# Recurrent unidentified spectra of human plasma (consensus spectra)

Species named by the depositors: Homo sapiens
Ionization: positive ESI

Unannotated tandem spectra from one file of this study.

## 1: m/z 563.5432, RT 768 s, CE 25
70.0652: 5; 84.0445: 4; 84.0809: 13; 86.0966: 40; 102.0550: 5;
110.0714: 14; 129.1023: 58; 166.0611: 26; 178.1341: 4; 215.1389: 4;
223.1553: 21; 234.1238: 28; 240.1344: 13; 246.1562: 11; 251.1503: 92;
252.1539: 10; 267.1087: 5; 324.6658: 26; 325.1674: 8; 380.1932: 18;
389.1869: 6; 391.8607: 18; 392.1950: 10; 430.7347: 4; 439.7402: 6;
487.2767: 4; 496.2821: 6; 535.2719: 44; 535.5227: 42; 535.7730: 29;
536.0233: 11; 536.2738: 5; 546.0345: 4; 555.0340: 5; 559.2915: 6;
563.5430: 100

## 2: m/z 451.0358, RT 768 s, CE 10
70.0652: 28; 86.0966: 17; 321.8150: 4; 322.1488: 1; 383.2204: 40;
383.8889: 9; 384.2229: 1; 386.8825: 8; 387.2168: 2; 389.1865: 1;
391.8606: 5; 392.1953: 3; 392.8863: 11; 393.2204: 4; 420.9151: 6;
421.2491: 3; 430.2469: 8; 442.2602: 3; 447.8334: 2; 451.0358: 100

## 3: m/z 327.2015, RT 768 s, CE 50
55.0529: 6; 55.9331: 6; 56.9635: 27; 57.0686: 7; 67.0529: 6;
69.0686: 4; 70.0639: 6; 72.0797: 14; 80.9466: 6; 81.0686: 6;
84.9586: 38; 87.0427: 5; 89.0586: 100; 95.0479: 5; 95.0842: 4;
97.9901: 4; 98.9831: 10; 102.9692: 11; 116.0008: 9; 120.9799: 7;
134.0116: 17; 165.9227: 5; 175.9073: 8; 176.9376: 11; 184.0875: 11;
192.9100: 5; 193.9181: 8; 194.9480: 4; 210.9209: 5; 224.8978: 9;
234.8993: 5; 252.9100: 9; 252.9439: 6; 262.9283: 4; 263.9049: 10;
270.9203: 5

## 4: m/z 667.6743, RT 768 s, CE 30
70.0653: 16; 84.0446: 39; 84.0809: 12; 86.0966: 27; 101.0711: 76;
102.0551: 12; 129.0659: 8; 129.1024: 50; 197.1286: 38; 215.1391: 100;
216.1427: 9; 225.1235: 28; 230.1137: 7; 240.0979: 9; 240.1344: 25;
241.0820: 14; 242.1500: 16; 243.1341: 14; 246.1561: 38; 258.1085: 25;
258.1445: 6; 324.6658: 22; 325.1671: 6; 353.1820: 40; 368.1926: 6;
371.1924: 17; 389.1874: 10; 580.9613: 6; 581.2932: 12; 581.6262: 7;
587.2894: 9; 630.8033: 11; 631.3043: 7; 661.6705: 6; 662.0051: 6;
667.6748: 6

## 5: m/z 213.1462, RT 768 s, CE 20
83.0216: 2; 84.9597: 3; 88.9526: 1; 89.0597: 1; 102.9703: 1;
120.9808: 1; 125.9863: 1; 131.9298: 1; 143.9968: 2; 148.9434: 1;
149.9403: 4; 149.9610: 1; 167.9509: 1; 167.9715: 1; 172.9771: 1;
173.0007: 1; 190.9877: 1; 213.1461: 100

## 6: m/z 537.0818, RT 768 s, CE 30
60.0445: 3; 70.0653: 14; 84.0446: 11; 84.0809: 12; 86.0966: 100;
87.0999: 5; 88.0395: 6; 102.0551: 16; 110.0714: 20; 115.0866: 2;
129.1023: 25; 132.1020: 28; 136.0757: 2; 141.1022: 3; 169.0971: 5;
183.1128: 2; 186.1237: 2; 187.1080: 3; 201.1235: 10; 209.1034: 3;
212.0919: 4; 215.1391: 2; 227.0664: 3; 229.1184: 3; 240.1343: 3;
247.1077: 2; 247.1289: 13; 265.1184: 6; 284.1606: 3; 388.1956: 3;
412.1614: 6; 430.1718: 3; 525.2437: 3

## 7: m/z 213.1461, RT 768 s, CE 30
55.9343: 2; 56.9648: 6; 69.0698: 2; 70.0651: 4; 72.0807: 2;
83.0216: 3; 84.0806: 2; 84.9597: 26; 86.0964: 2; 88.9526: 5;
89.0597: 4; 90.9032: 3; 90.9477: 3; 98.0599: 2; 102.9703: 8;
108.9582: 2; 112.0755: 2; 120.9808: 5; 130.9328: 2; 131.9297: 4;
131.9742: 4; 135.0916: 2; 143.9967: 2; 148.9434: 3; 149.0121: 2;
149.9403: 20; 149.9609: 3; 149.9847: 3; 154.0862: 2; 167.9509: 3;
167.9715: 3; 173.0008: 2; 177.1022: 2; 194.0924: 3; 196.0427: 2;
213.1462: 100

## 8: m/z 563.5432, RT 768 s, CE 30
70.0653: 17; 84.0446: 12; 84.0809: 31; 86.0966: 63; 101.0711: 10;
102.0551: 9; 110.0714: 43; 129.1024: 100; 130.1056: 6; 166.0612: 34;
178.1340: 10; 183.1493: 9; 215.1391: 13; 223.1555: 26; 234.1238: 33;
240.1344: 24; 246.1561: 21; 251.1503: 87; 252.1538: 11; 258.1086: 5;
267.1088: 15; 324.6660: 25; 325.1672: 7; 353.1816: 7; 362.1824: 6;
380.1930: 29; 389.1873: 9; 391.8607: 15; 392.1956: 8; 430.7349: 8;
439.7404: 7; 482.2199: 5; 535.2722: 20; 535.5231: 21; 535.7734: 12;
563.5431: 8

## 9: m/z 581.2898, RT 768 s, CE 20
129.1023: 6; 246.1561: 2; 324.6661: 3; 369.1769: 1; 389.1869: 1;
464.2507: 1; 482.2610: 3; 501.2647: 1; 501.6000: 1; 557.9442: 1;
581.2895: 100

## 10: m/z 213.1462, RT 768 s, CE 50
51.9398: 7; 55.0176: 4; 55.0541: 11; 55.9342: 15; 56.9646: 80;
60.9575: 7; 67.0540: 6; 68.0493: 4; 69.0697: 4; 70.0650: 11;
70.9577: 6; 72.9369: 20; 79.0541: 5; 81.0696: 4; 82.0649: 6;
84.9595: 71; 88.9524: 12; 88.9682: 5; 89.9061: 7; 90.9031: 100;
90.9475: 23; 91.0540: 6; 102.9701: 21; 106.0650: 7; 106.9629: 4;
108.9136: 20; 108.9581: 11; 120.9807: 13; 126.9242: 13; 130.0649: 4;
130.9327: 8; 131.9296: 7; 131.9741: 19; 148.9433: 9; 149.9403: 25;
149.9846: 15

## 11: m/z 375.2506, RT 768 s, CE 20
72.0792: 1; 80.9463: 1; 90.9752: 1; 146.9805: 1; 175.0330: 1;
232.9273: 1; 245.9234: 2; 250.9380: 1; 251.1246: 1; 263.9349: 1;
292.9264: 1; 310.8981: 1; 333.8518: 1; 334.1586: 3; 335.1651: 2;
375.2503: 100

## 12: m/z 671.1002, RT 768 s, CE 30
70.0655: 12; 84.0447: 7; 84.0811: 15; 86.0968: 100; 87.1001: 6;
102.0553: 15; 110.0716: 38; 129.1025: 44; 132.1022: 59; 136.0758: 4;
141.1024: 5; 169.0974: 10; 187.1080: 5; 201.1236: 20; 209.1035: 9;
212.0922: 8; 215.1391: 4; 227.0664: 5; 229.1185: 10; 240.1345: 5;
243.1341: 4; 245.0768: 7; 247.1077: 6; 247.1290: 45; 248.1325: 5;
265.1185: 20; 282.1815: 5; 284.1606: 4; 358.1611: 6; 388.1959: 6;
411.2245: 5; 412.1614: 12; 430.1721: 17; 444.7385: 5; 525.2436: 4;
526.2510: 4

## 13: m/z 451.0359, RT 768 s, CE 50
56.0496: 5; 60.0445: 3; 70.0653: 100; 71.0687: 5; 84.0445: 27;
84.0809: 25; 86.0965: 27; 96.0444: 4; 101.0710: 4; 102.0551: 16;
104.0530: 5; 110.0714: 32; 112.0870: 5; 115.0866: 4; 124.0393: 4;
129.1023: 13; 141.0659: 11; 153.1022: 6; 154.0862: 5; 159.0764: 9;
166.0611: 8; 167.0815: 5; 171.1129: 8; 175.1190: 5; 178.1340: 6;
184.1205: 4; 187.0713: 5; 197.1286: 3; 223.1553: 6; 234.1238: 8;
239.1141: 3; 246.1560: 5; 251.1502: 19; 267.1090: 6; 362.1826: 4;
380.1928: 10

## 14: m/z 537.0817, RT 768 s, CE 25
70.0653: 8; 84.0446: 7; 84.0809: 6; 86.0966: 100; 87.1000: 5;
88.0394: 4; 102.0551: 13; 110.0714: 8; 129.1023: 15; 132.1020: 37;
133.1052: 2; 169.0972: 3; 187.1079: 2; 201.1234: 9; 212.0918: 3;
215.1392: 2; 227.0665: 3; 229.1184: 5; 245.0768: 2; 247.1289: 22;
248.1324: 2; 265.1184: 4; 388.1954: 3; 412.1615: 3; 507.2607: 4;
507.4615: 4; 507.6615: 5; 507.8623: 2; 525.2434: 3

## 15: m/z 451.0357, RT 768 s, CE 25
70.0653: 100; 71.0684: 4; 84.0443: 4; 84.0808: 5; 86.0965: 28;
102.0549: 3; 110.0711: 3; 129.1021: 5; 141.0655: 4; 153.1021: 3;
159.0764: 5; 166.0609: 3; 171.1127: 8; 187.0713: 6; 223.1551: 3;
234.1236: 3; 246.1558: 7; 251.1502: 16; 324.6659: 8; 325.1669: 3;
329.2183: 2; 380.1936: 5; 389.1871: 7; 389.6883: 3; 446.7005: 13;
447.2017: 6

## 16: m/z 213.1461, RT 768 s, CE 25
56.9648: 1; 70.0651: 1; 72.0806: 1; 83.0215: 2; 84.9597: 9;
86.0963: 1; 88.9526: 2; 89.0597: 2; 90.9475: 1; 102.9702: 2;
106.9630: 1; 120.9808: 2; 125.9861: 1; 130.9328: 1; 131.0014: 1;
131.9297: 2; 131.9742: 1; 133.0858: 1; 134.9963: 1; 143.9967: 2;
148.9433: 1; 149.0120: 1; 149.9403: 9; 149.9609: 1; 149.9848: 1;
154.0862: 1; 167.9509: 1; 167.9715: 2; 172.9772: 1; 173.0006: 2;
177.1022: 1; 190.9881: 1; 194.0924: 1; 196.0428: 1; 196.0967: 1;
213.1461: 100

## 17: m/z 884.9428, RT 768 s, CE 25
110.0717: 7; 166.0535: 32; 187.0716: 3; 213.0873: 5; 223.1556: 15;
234.1240: 21; 251.1505: 100; 252.1543: 8; 259.0753: 5; 267.1091: 4;
277.0855: 28; 295.0959: 25; 316.1143: 3; 362.1827: 3; 380.1930: 50;
381.1964: 6; 397.2083: 4; 406.1279: 6; 408.1880: 3; 463.1497: 4;
481.1601: 15; 493.2770: 12; 526.2509: 4; 621.3354: 8; 627.2986: 4;
691.2967: 24; 692.2996: 6; 737.8986: 4; 750.3780: 5; 778.3286: 6;
802.4199: 5; 802.9213: 4; 828.3976: 4; 852.9434: 3; 853.4453: 3;
884.9429: 18

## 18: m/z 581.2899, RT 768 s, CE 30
70.0653: 9; 84.0444: 3; 84.0809: 20; 86.0966: 9; 102.0550: 3;
129.1023: 100; 130.1056: 6; 157.0973: 3; 171.1128: 3; 183.1492: 4;
185.0921: 3; 197.1648: 3; 207.1491: 2; 240.1343: 5; 241.0819: 2;
246.1561: 13; 324.6660: 10; 325.1674: 3; 351.1665: 3; 369.1764: 6;
389.1872: 4; 454.2659: 6; 456.2098: 3; 464.2505: 8; 482.2200: 3;
482.2612: 11; 483.2628: 2; 551.7699: 2; 557.6110: 2; 581.2900: 8

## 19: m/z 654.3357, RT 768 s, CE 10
654.3350: 100

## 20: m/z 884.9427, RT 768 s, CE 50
56.0499: 7; 70.0657: 47; 74.0241: 12; 75.0268: 6; 83.0609: 6;
84.0449: 23; 84.0812: 26; 86.0968: 30; 101.0714: 13; 102.0554: 14;
110.0718: 100; 129.1027: 24; 138.0667: 5; 157.0976: 6; 166.0615: 29;
167.0819: 7; 178.1343: 21; 183.1496: 20; 187.0718: 6; 190.1344: 6;
195.0769: 9; 211.1446: 6; 213.0874: 37; 215.1395: 5; 223.1558: 15;
225.1239: 5; 234.1241: 23; 239.1144: 8; 240.1346: 8; 241.0824: 6;
249.0987: 6; 251.1507: 53; 267.1092: 14; 277.0849: 7; 362.1827: 11;
380.1932: 20

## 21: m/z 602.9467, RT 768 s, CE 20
86.0967: 4; 166.0612: 2; 223.1559: 2; 234.1239: 4; 251.1504: 15;
252.1539: 2; 262.2532: 1; 380.1929: 2; 565.2516: 5; 565.5862: 3;
565.9196: 2; 581.6143: 2; 581.9476: 1; 584.5763: 1; 591.2665: 1;
591.6019: 1; 596.9423: 2; 597.2766: 3; 597.6108: 1; 602.9464: 100

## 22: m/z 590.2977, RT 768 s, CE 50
56.0499: 32; 70.0655: 100; 74.0240: 60; 75.0267: 26; 84.0448: 63;
84.0811: 56; 86.0968: 55; 101.0713: 15; 102.0553: 45; 110.0716: 100;
129.1026: 38; 130.0502: 12; 149.0270: 20; 157.0974: 10; 166.0535: 65;
167.0818: 13; 178.1342: 20; 183.1495: 30; 185.0923: 8; 195.0767: 18;
211.1444: 9; 213.0873: 84; 214.0910: 7; 223.1556: 20; 234.1240: 29;
239.1141: 8; 240.1345: 9; 241.0823: 8; 249.0986: 6; 251.1506: 66;
252.1544: 8; 259.0752: 9; 267.1091: 17; 277.0852: 13; 362.1826: 12;
380.1931: 29

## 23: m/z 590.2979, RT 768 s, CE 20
56.0498: 4; 74.0240: 4; 75.0266: 4; 86.0967: 3; 102.0552: 7;
129.1025: 3; 149.0269: 3; 166.0534: 100; 167.0572: 5; 168.0494: 3;
213.0872: 3; 251.1504: 11; 259.0751: 4; 277.0855: 30; 278.0890: 3;
295.0960: 24; 296.0995: 3; 380.1929: 4; 406.1281: 4; 445.1388: 6;
463.1493: 5; 481.1600: 8; 493.2769: 2; 496.2824: 4; 496.7836: 2;
539.7983: 14; 540.2997: 8; 540.8009: 2; 568.9648: 4; 569.2990: 4;
584.2944: 5; 584.6285: 4; 588.3246: 2; 590.2977: 3

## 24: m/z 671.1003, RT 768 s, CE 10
671.1000: 72; 671.3507: 100

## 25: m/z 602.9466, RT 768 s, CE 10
597.9387: 1; 602.9463: 100

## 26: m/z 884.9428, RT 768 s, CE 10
251.1504: 1; 295.0959: 1; 691.2953: 1; 884.9424: 100

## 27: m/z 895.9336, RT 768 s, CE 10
895.1334: 1; 895.9329: 100

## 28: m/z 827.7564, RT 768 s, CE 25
60.0446: 8; 70.0653: 15; 84.0446: 8; 84.0810: 26; 86.0967: 21;
88.0394: 3; 101.0711: 6; 102.0551: 12; 106.0501: 25; 129.0658: 2;
129.1024: 100; 130.1056: 6; 159.0764: 3; 183.1493: 11; 185.0921: 2;
187.0715: 8; 187.1441: 3; 209.0923: 2; 211.1442: 5; 212.1031: 3;
213.0872: 5; 215.1391: 2; 217.0820: 11; 226.1187: 21; 227.1224: 2;
240.1344: 8; 244.1293: 17; 258.1086: 4; 274.1031: 3; 313.1871: 5;
325.1867: 3; 337.1508: 3; 355.1609: 5; 363.1511: 2; 373.1717: 3

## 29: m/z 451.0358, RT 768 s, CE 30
60.0444: 2; 70.0653: 100; 71.0686: 4; 84.0445: 6; 84.0809: 9;
86.0966: 30; 102.0551: 5; 110.0714: 7; 129.1024: 8; 141.0659: 6;
153.1021: 4; 159.0765: 9; 166.0610: 6; 171.1129: 11; 175.1189: 3;
187.0714: 8; 223.1553: 4; 234.1236: 6; 246.1561: 8; 251.1502: 21;
252.1538: 2; 289.1479: 3; 324.6660: 9; 325.1676: 3; 353.6686: 2;
361.1831: 2; 380.1931: 8; 389.1875: 5; 430.7354: 3; 446.7003: 13;
447.2025: 5; 447.7022: 2

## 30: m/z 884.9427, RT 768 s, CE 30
70.0656: 8; 74.0241: 4; 75.0267: 3; 86.0968: 8; 102.0554: 4;
110.0717: 20; 166.0536: 40; 178.1343: 6; 183.1495: 7; 187.0717: 7;
195.0768: 3; 211.1445: 6; 213.0874: 14; 223.1557: 22; 234.1241: 28;
251.1506: 100; 252.1543: 8; 259.0753: 9; 267.1091: 9; 277.0856: 35;
295.0958: 16; 316.1143: 4; 362.1826: 6; 380.1931: 50; 381.1963: 6;
397.2083: 7; 406.1283: 5; 408.1882: 3; 463.1495: 3; 481.1602: 7;
493.2771: 7; 526.2511: 5; 621.3354: 5; 627.2987: 4; 691.2969: 12;
750.3779: 3
